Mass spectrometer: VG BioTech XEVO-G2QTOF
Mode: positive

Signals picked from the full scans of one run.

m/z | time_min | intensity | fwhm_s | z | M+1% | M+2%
182.957 | 0.06 | 1.2e2 | 1 | - | - | -
107.951 | 0.08 | 1.8e2 | 3 | - | - | -
89.938 | 0.08 | 1.4e2 | 2 | - | - | -
154.969 | 0.10 | 1.5e2 | 2 | - | - | -
182.983 | 0.10 | 4.1e2 | 7 | - | - | -
117.933 | 0.10 | 1.7e2 | 5 | - | - | -
147.932 | 0.11 | 1.4e2 | 3 | - | - | -
96.959 | 0.11 | 2.0e2 | 2 | - | - | -
187.964 | 0.11 | 1.4e2 | 2 | - | - | -
153.128 | 0.14 | 1.4e2 | 3 | - | - | -
128.972 | 0.14 | 1.6e2 | 3 | - | - | -
297.084 | 0.15 | 1.2e2 | 2 | - | - | -
97.971 | 0.16 | 1.6e2 | 3 | - | - | -
145.930 | 0.19 | 2.3e2 | 5 | - | - | -
184.983 | 0.19 | 2.1e2 | 5 | - | - | -
146.938 | 0.19 | 1.3e2 | 3 | - | - | -
139.963 | 0.22 | 2.9e2 | 5 | - | - | -
96.959 | 0.22 | 2.0e2 | 2 | - | - | -
171.991 | 0.22 | 1.8e2 | 7 | - | - | -
97.964 | 0.22 | 1.2e2 | 2 | - | - | -
145.928 | 0.22 | 2.7e2 | 3 | - | - | -
191.936 | 0.23 | 1.6e2 | 2 | - | - | -
147.930 | 0.23 | 1.3e2 | 4 | - | - | -
156.965 | 0.24 | 1.8e2 | 7 | - | - | -
163.942 | 0.25 | 3.1e2 | 9 | - | - | -
146.935 | 0.25 | 1.9e2 | 2 | - | - | -
184.985 | 0.26 | 4.0e2 | 2 | - | - | -
118.938 | 0.26 | 1.5e2 | 2 | - | - | -
142.960 | 0.26 | 1.9e2 | 7 | - | - | -
186.978 | 0.28 | 1.8e2 | 2 | 1 | 22 | -
149.931 | 0.28 | 1.2e2 | 3 | - | - | -
142.957 | 0.29 | 1.4e2 | 6 | - | - | -
96.963 | 0.30 | 1.8e2 | 2 | - | - | -
156.960 | 0.30 | 1.5e2 | 1 | - | - | -
142.966 | 0.31 | 1.2e2 | 4 | - | - | -
97.968 | 0.32 | 2.4e2 | 8 | - | - | -
136.951 | 0.34 | 1.2e2 | 2 | - | - | -
182.960 | 0.34 | 1.2e2 | 5 | - | - | -
107.948 | 0.35 | 1.8e2 | 3 | - | - | -
154.965 | 0.37 | 1.4e2 | 5 | - | - | -
